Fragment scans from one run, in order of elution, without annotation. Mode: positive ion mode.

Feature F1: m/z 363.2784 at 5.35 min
* 363.279 10
* 327.302 2
* 302.226 73
* 266.249 100
* 133.086 2

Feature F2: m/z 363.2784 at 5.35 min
* 345.255 3
* 327.252 11
* 302.199 100
* 266.226 11
* 195.092 6

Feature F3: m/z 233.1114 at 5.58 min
* 215.117 100
* 191.172 37
* 189.172 23
* 175.163 17
* 173.137 33
* 159.140 13
* 151.139 26
* 137.179 16
* 123.156 16
* 95.115 13

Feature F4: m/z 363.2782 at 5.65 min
* 363.279 17
* 327.302 9
* 302.226 49
* 266.249 100

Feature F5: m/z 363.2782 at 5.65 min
* 345.180 4
* 327.272 45
* 302.199 100
* 266.218 20

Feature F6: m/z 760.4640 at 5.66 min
* 743.280 100
* 741.771 4
* 699.414 2
* 639.289 14
* 373.193 5

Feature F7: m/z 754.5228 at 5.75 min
* 279.224 21
* 278.220 42
* 277.217 49
* 234.194 30
* 233.191 34
* 177.113 23
* 165.091 21
* 134.090 25
* 133.086 100
* 90.063 18

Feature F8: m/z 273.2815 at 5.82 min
* 273.282 100
* 256.255 11
* 242.239 57
* 241.236 11

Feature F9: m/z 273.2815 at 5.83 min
* 256.244 29
* 255.223 13
* 242.229 100
* 241.237 54

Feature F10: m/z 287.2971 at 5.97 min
* 287.298 100
* 242.240 21
* 241.237 70
* 240.233 11

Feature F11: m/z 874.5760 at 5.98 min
* 857.561 100
* 856.751 28
* 813.646 3
* 631.316 3
* 359.197 3
* 227.171 52

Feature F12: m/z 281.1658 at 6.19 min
* 264.327 5
* 263.199 35
* 245.254 7
* 235.260 3
* 207.061 100
* 206.088 62
* 204.986 28
* 150.961 18
* 150.048 7
* 148.985 12

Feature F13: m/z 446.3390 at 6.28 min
* 429.311 27
* 317.187 100
* 316.184 52
* 315.180 13
* 166.095 22
* 165.092 17
* 134.089 16
* 133.086 28
* 122.068 13
* 121.065 13

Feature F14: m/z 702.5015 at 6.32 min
* 685.434 100
* 684.617 19
* 683.591 4
* 605.402 29
* 359.351 5
* 309.124 3
* 227.137 53

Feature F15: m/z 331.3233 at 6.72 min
* 331.323 19
* 270.271 100
* 269.268 27
* 268.265 12
* 242.239 2
* 116.090 2
* 115.087 4

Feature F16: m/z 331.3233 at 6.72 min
* 270.247 100
* 269.287 29
* 268.273 12
* 115.065 2

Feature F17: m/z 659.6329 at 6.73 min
* 650.912 9
* 642.689 32
* 641.586 100
* 640.974 22
* 616.644 14
* 601.306 14
* 599.535 13
* 543.620 9
* 459.346 10
* 255.232 17

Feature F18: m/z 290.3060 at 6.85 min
* 273.195 100
* 232.282 4
* 227.041 16
* 211.197 9
* 185.023 2
* 169.195 7

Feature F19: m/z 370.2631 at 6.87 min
* 352.212 47
* 328.083 100
* 268.265 49
* 255.164 33
* 241.236 32
* 238.145 64
* 222.150 50
* 131.886 35
* 115.075 34
* 97.065 34

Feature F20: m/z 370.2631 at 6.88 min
* 353.254 59
* 352.279 100
* 335.315 7
* 334.229 15
* 328.098 11
* 325.333 11
* 316.280 7
* 310.142 28
* 238.070 9
* 227.059 55

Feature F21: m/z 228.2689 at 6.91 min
* 228.269 100
* 228.232 13
* 228.205 8
* 228.178 1
* 228.161 2
* 228.124 1
* 228.105 3
* 227.202 12

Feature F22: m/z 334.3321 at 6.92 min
* 317.244 86
* 316.255 100
* 298.213 10
* 288.305 10
* 274.136 27
* 171.114 10
* 127.140 9
* 116.107 8
* 109.107 15
* 97.136 10

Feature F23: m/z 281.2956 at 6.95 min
* 264.224 11
* 263.160 100
* 245.237 19
* 239.276 8
* 235.110 16
* 223.193 11
* 221.105 15
* 215.083 10
* 199.117 25
* 123.131 11

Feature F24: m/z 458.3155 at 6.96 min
* 441.323 10
* 315.181 99
* 291.233 46
* 247.206 31
* 209.118 35
* 177.113 17
* 165.092 77
* 147.080 8
* 133.086 100
* 121.065 63

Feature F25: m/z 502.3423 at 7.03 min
* 359.207 37
* 291.233 63
* 247.206 33
* 209.118 25
* 177.113 24
* 165.092 49
* 151.016 57
* 147.080 10
* 133.086 100
* 121.065 35

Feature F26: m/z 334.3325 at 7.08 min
* 317.339 100
* 316.243 25
* 292.277 5
* 274.178 5
* 188.068 5
* 151.093 5
* 149.072 4
* 115.150 12
* 112.943 6
* 101.059 6

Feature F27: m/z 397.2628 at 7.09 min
* 380.264 6
* 379.284 36
* 361.244 6
* 351.365 11
* 337.286 7
* 319.142 5
* 317.225 100
* 271.089 92
* 187.019 6
* 107.026 17

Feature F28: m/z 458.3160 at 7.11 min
* 315.181 93
* 291.233 31
* 247.206 29
* 227.128 8
* 209.118 31
* 177.113 14
* 165.092 60
* 147.081 13
* 133.086 100
* 121.065 54

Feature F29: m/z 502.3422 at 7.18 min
* 359.207 43
* 291.233 71
* 271.158 11
* 247.206 42
* 209.118 30
* 177.113 21
* 165.091 47
* 147.081 12
* 133.086 100
* 121.065 35

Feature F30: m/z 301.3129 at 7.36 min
* 284.283 29
* 283.290 10
* 270.268 100
* 269.285 47
* 268.323 3
* 240.263 10

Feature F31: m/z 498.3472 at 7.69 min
* 480.326 100
* 478.388 4
* 186.040 7
* 185.066 10
* 184.048 23
* 105.091 3
* 104.084 5

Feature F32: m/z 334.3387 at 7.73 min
* 241.246 100
* 240.251 41
* 92.068 6

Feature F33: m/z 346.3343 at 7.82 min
* 328.349 22
* 272.283 100
* 271.340 13
* 253.290 9
* 149.154 17
* 136.122 11
* 135.025 33
* 121.142 17
* 97.102 11
* 81.036 7

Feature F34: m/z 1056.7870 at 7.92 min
* 529.401 70
* 528.395 69
* 511.391 10
* 510.384 10
* 258.111 3
* 184.074 100
* 104.107 71

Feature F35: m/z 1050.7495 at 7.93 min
* 529.401 67
* 522.358 67
* 511.391 10
* 504.347 10
* 258.111 3
* 184.074 100
* 104.107 70

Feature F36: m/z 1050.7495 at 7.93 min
* 632.401 27
* 625.420 23
* 543.394 6
* 536.323 7
* 529.415 100
* 528.450 7
* 522.336 100
* 511.355 17
* 504.348 17

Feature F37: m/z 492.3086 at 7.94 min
* 492.309 100
* 449.199 4
* 448.284 3
* 431.188 2
* 368.316 1
* 346.335 16
* 345.328 1
* 176.993 1
* 146.982 27

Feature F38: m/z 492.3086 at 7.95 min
* 475.314 16
* 474.371 68
* 473.408 48
* 449.284 13
* 448.287 37
* 436.272 14
* 431.205 71
* 368.326 28
* 346.352 100
* 146.890 93

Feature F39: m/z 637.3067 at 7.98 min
* 582.118 39
* 581.311 100
* 580.439 18
* 525.337 24

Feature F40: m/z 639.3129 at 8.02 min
* 639.315 20
* 583.251 100
* 582.248 21
* 527.188 27
* 526.185 12
* 395.093 6
* 394.092 7
* 393.086 4
* 369.185 2
* 338.029 2

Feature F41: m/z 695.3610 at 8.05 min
* 678.580 20
* 677.612 100
* 676.547 38
* 659.621 51
* 656.885 23
* 635.490 21
* 634.524 33
* 565.255 26
* 563.498 25
* 473.248 19

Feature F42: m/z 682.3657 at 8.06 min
* 637.307 59
* 581.245 100
* 525.182 13
* 393.088 4

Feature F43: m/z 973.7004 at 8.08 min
* 488.311 2
* 487.337 100
* 486.364 7
* 469.337 19
* 346.318 15

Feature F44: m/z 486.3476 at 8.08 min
* 481.349 100
* 469.348 84
* 430.409 50
* 365.674 55
* 259.872 57
* 207.091 52
* 207.035 54

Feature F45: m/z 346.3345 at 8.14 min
* 328.388 53
* 272.268 100
* 254.256 53
* 149.150 31
* 135.052 55
* 121.112 30
* 107.132 18
* 97.078 19
* 95.103 32
* 93.118 22

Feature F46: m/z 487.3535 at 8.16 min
* 470.348 100
* 469.414 33
* 427.353 5
* 426.302 3
* 347.356 38
* 346.345 14

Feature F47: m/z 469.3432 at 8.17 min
* 452.442 4
* 451.342 18
* 450.443 4
* 426.234 100
* 413.076 11
* 346.320 4
* 315.364 9
* 271.337 5
* 155.003 2

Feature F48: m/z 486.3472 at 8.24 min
* 469.302 10
* 468.342 100
* 441.387 3
* 425.251 4
* 345.290 32
* 246.099 3
* 199.181 2

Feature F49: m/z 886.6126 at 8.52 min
* 869.624 100
* 868.951 48
* 867.767 7
* 825.640 2
* 631.449 2
* 587.378 6
* 543.318 3
* 437.286 3
* 283.224 96

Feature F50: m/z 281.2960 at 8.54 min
* 281.351 1
* 281.335 1
* 281.321 2
* 281.296 100
* 281.257 1
* 281.225 1
* 281.191 2
* 281.136 1

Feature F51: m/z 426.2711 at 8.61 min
* 331.198 6
* 330.196 6
* 303.167 4
* 302.163 3
* 252.149 3
* 226.132 4
* 224.117 2
* 107.077 12
* 106.074 71
* 105.070 100

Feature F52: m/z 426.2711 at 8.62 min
* 331.180 8
* 330.146 6
* 303.154 100
* 302.157 79
* 301.172 17
* 227.081 22
* 226.103 35
* 225.057 15
* 106.115 8
* 105.040 10

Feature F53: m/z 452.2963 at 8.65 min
* 435.383 58
* 434.396 100
* 433.434 18
* 417.457 7
* 416.326 14
* 406.393 11
* 394.333 5
* 392.275 12
* 377.286 5
* 238.958 6

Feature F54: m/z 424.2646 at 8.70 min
* 329.191 8
* 301.169 100
* 225.113 34
* 105.053 10

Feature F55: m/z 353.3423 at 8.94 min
* 353.347 58
* 191.180 44
* 165.164 28
* 151.149 76
* 137.133 55
* 123.117 86
* 111.117 76
* 109.102 100
* 97.102 61
* 95.086 42

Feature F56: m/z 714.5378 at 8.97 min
* 697.532 100
* 696.757 28
* 695.577 3
* 415.318 7
* 327.206 3
* 283.228 97

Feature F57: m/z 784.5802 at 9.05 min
* 767.535 96
* 766.749 33
* 765.601 3
* 723.550 2
* 441.433 5
* 353.203 7
* 335.187 3
* 309.248 100

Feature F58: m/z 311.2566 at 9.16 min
* 293.171 100
* 275.242 53
* 268.267 95
* 251.295 18
* 233.280 18
* 191.126 18
* 165.145 25
* 151.119 47
* 123.147 33
* 109.125 27

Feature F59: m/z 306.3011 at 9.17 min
* 289.129 46
* 288.237 89
* 264.172 13
* 260.197 24
* 246.141 15
* 243.098 15
* 236.226 100
* 234.290 8
* 218.216 13
* 135.153 8

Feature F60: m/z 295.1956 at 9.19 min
* 278.221 7
* 277.103 100
* 259.104 11
* 249.183 7
* 237.161 12
* 234.984 11
* 195.997 8
* 181.168 6
* 149.162 10
* 123.119 13

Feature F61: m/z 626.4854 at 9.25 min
* 609.466 100
* 608.698 23
* 607.589 3
* 415.278 4
* 283.223 62

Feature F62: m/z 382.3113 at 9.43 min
* 365.268 10
* 364.322 47
* 363.699 5
* 346.273 6
* 341.258 8
* 336.291 5
* 323.245 4
* 322.271 8
* 300.201 100
* 173.199 6

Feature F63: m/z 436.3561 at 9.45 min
* 436.353 100
* 419.310 8
* 418.418 39
* 394.115 4
* 391.263 66
* 376.337 8
* 332.007 7
* 183.999 73
* 124.913 44
* 99.081 3

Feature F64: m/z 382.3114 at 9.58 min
* 365.261 36
* 364.265 100
* 346.299 13
* 336.335 7
* 323.168 11
* 322.228 38
* 321.234 6
* 300.168 13
* 294.284 7
* 290.254 7

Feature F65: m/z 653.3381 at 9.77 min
* 636.603 9
* 635.545 21
* 634.632 7
* 621.379 6
* 597.314 100
* 593.478 8
* 541.281 5
* 447.200 5
* 385.307 3
* 367.245 4

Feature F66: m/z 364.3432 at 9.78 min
* 347.323 100
* 346.430 40
* 320.265 3
* 306.225 2
* 305.308 4
* 304.323 2
* 290.332 23
* 288.956 2
* 271.273 6
* 169.147 2

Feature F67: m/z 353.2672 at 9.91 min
* 335.260 100
* 317.250 33
* 293.167 25
* 193.127 32
* 191.167 22
* 165.195 18
* 151.150 40
* 137.148 24
* 123.065 42
* 109.069 39

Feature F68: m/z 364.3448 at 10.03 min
* 346.342 51
* 345.385 15
* 344.367 2
* 290.274 70
* 289.321 9
* 272.278 100
* 271.319 25
* 270.280 3
* 254.285 21
* 253.305 7

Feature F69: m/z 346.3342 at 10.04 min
* 328.333 7
* 290.301 11
* 272.291 100
* 271.311 31
* 254.298 47
* 253.290 13
* 149.132 7
* 135.077 12
* 121.064 13
* 95.113 7

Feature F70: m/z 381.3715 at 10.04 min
* 364.306 13
* 363.281 100
* 345.330 13
* 335.383 7
* 321.225 17
* 307.244 4
* 293.361 4
* 279.285 5
* 235.285 5
* 125.163 4

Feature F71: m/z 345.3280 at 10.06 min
* 327.333 9
* 289.255 13
* 271.272 100
* 270.277 27
* 253.274 40
* 252.259 14
* 149.114 7
* 135.050 10
* 121.137 7
* 97.061 6

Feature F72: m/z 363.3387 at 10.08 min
* 345.310 62
* 344.343 14
* 289.167 76
* 271.261 100
* 270.284 23
* 269.324 3
* 253.280 21
* 252.315 7
* 246.937 4
* 149.101 3

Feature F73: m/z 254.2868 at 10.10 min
* 172.185 19
* 163.122 20
* 158.181 22
* 150.108 18
* 149.060 51
* 136.164 23
* 135.034 100
* 122.076 13
* 121.087 95
* 107.084 14

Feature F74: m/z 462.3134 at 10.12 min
* 444.346 5
* 443.371 2
* 402.302 100
* 328.258 12

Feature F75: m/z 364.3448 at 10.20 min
* 347.103 5
* 346.328 67
* 345.342 18
* 344.307 3
* 290.270 77
* 272.274 100
* 254.271 23
* 252.243 3
* 247.209 2
* 121.072 2

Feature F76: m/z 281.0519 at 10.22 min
* 264.256 8
* 263.153 100
* 262.249 13
* 245.140 20
* 235.192 17
* 220.968 19
* 207.157 8
* 193.092 8
* 136.837 9
* 123.151 9

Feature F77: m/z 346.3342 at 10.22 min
* 329.214 45
* 328.211 42
* 311.164 12
* 310.158 9
* 301.181 8
* 283.057 12
* 272.233 100
* 271.223 12
* 253.253 15
* 135.139 17

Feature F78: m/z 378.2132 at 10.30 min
* 361.284 14
* 360.270 100
* 342.043 8
* 332.313 10
* 319.361 7
* 318.268 16
* 282.198 37
* 250.212 7
* 123.161 9
* 97.080 7

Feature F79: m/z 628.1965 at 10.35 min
* 611.468 10
* 610.461 100
* 609.506 51
* 592.221 12
* 583.363 9
* 582.609 9
* 568.356 8
* 565.432 11
* 540.281 8
* 498.375 8

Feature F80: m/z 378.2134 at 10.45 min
* 361.242 28
* 360.250 100
* 342.384 8
* 336.271 9
* 332.276 8
* 320.120 7
* 318.245 11
* 123.065 9
* 99.139 8
* 97.076 9

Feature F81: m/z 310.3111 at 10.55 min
* 310.308 100
* 228.233 47

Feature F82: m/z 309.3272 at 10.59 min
* 292.231 13
* 291.167 100
* 273.326 15
* 263.306 6
* 253.171 7
* 251.041 20
* 249.136 11
* 193.201 7
* 165.163 7
* 123.151 10

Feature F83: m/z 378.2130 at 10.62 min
* 361.290 23
* 360.280 100
* 359.388 10
* 342.222 11
* 332.225 12
* 318.235 10
* 304.349 10
* 278.181 8
* 98.951 8
* 97.080 8

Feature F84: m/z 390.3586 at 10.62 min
* 373.342 33
* 372.283 100
* 362.403 8
* 345.228 18
* 332.286 9
* 330.263 15
* 327.224 7
* 250.127 7
* 169.149 8
* 123.108 14

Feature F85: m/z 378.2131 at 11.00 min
* 361.310 25
* 360.325 100
* 350.409 9
* 342.288 9
* 318.312 8
* 279.191 9
* 134.964 53
* 123.148 10
* 113.152 7
* 100.076 74

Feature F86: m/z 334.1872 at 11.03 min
* 317.214 46
* 316.200 100
* 306.293 11
* 299.167 13
* 274.248 19
* 170.994 26
* 149.061 16
* 113.144 14
* 101.035 22
* 97.071 15

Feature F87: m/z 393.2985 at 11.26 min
* 375.265 100
* 357.297 13
* 347.274 10
* 335.227 9
* 333.126 11
* 233.140 9
* 231.091 10
* 151.091 7
* 123.042 9
* 109.061 7

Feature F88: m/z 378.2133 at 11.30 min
* 361.327 20
* 360.301 98
* 336.339 10
* 320.253 7
* 318.262 19
* 315.179 7
* 135.003 100
* 123.028 12
* 100.079 100
* 99.124 12

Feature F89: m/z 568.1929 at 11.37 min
* 407.013 4
* 401.271 10
* 339.236 10
* 295.211 100
* 293.191 3
* 261.221 3
* 184.072 5
* 123.117 3
* 123.081 7
* 109.101 5

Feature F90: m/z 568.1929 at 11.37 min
* 551.426 23
* 550.422 100
* 549.425 95
* 523.432 22
* 518.996 63
* 508.372 27
* 507.327 23
* 401.212 91
* 371.163 24
* 295.235 22

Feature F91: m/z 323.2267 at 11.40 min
* 306.331 11
* 305.159 100
* 287.208 19
* 277.285 10
* 265.181 15
* 263.214 11
* 235.129 11
* 209.110 12
* 179.087 9
* 122.984 9

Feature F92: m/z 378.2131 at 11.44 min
* 361.382 16
* 360.329 100
* 359.666 9
* 342.252 12
* 318.135 17
* 135.046 44
* 122.975 10
* 115.136 9
* 100.107 38
* 99.063 10

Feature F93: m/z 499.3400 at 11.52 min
* 439.270 86
* 367.213 80
* 323.227 77
* 255.122 91
* 237.111 92
* 223.097 88
* 197.081 76
* 195.101 95
* 181.085 92
* 123.042 100

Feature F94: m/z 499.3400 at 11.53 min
* 482.389 31
* 481.308 100
* 463.431 10
* 441.319 17
* 439.305 23
* 425.297 12
* 411.240 11
* 369.269 16
* 367.195 13
* 309.133 12

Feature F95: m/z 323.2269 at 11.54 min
* 306.282 9
* 305.204 100
* 287.268 16
* 277.296 12
* 265.255 15
* 263.137 21
* 235.207 7
* 209.109 7
* 155.173 7
* 123.097 10

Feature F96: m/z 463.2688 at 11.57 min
* 454.396 6
* 446.370 7
* 445.374 89
* 444.405 30
* 427.378 11
* 405.323 7
* 403.289 10
* 351.196 24
* 301.131 100
* 151.148 5

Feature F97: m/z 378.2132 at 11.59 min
* 361.246 22
* 360.260 100
* 318.256 10
* 316.311 6
* 220.055 7
* 135.005 21
* 123.059 10
* 113.025 7
* 100.068 22
* 97.132 9

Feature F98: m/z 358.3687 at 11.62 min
* 358.374 100
* 349.394 5
* 341.281 45
* 340.226 47
* 323.283 5
* 313.240 15
* 295.296 14
* 284.147 6
* 281.258 5
* 270.303 5

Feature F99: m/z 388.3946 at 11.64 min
* 371.198 37
* 370.304 33
* 343.172 10
* 330.249 6
* 328.273 6
* 325.230 10
* 297.337 5
* 296.332 100
* 256.156 7
* 91.107 7

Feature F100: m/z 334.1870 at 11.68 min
* 317.190 32
* 316.200 100
* 274.317 11
* 169.036 11
* 123.163 16
* 115.126 13
* 113.149 18
* 101.139 12
* 99.137 12
* 97.111 13

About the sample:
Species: Homo sapiens
Mass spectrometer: LTQ Orbitrap Velos
Run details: strain: HEK293T-ACE2; treatment: mock infection; time: 24 h; material: cells
Dataset: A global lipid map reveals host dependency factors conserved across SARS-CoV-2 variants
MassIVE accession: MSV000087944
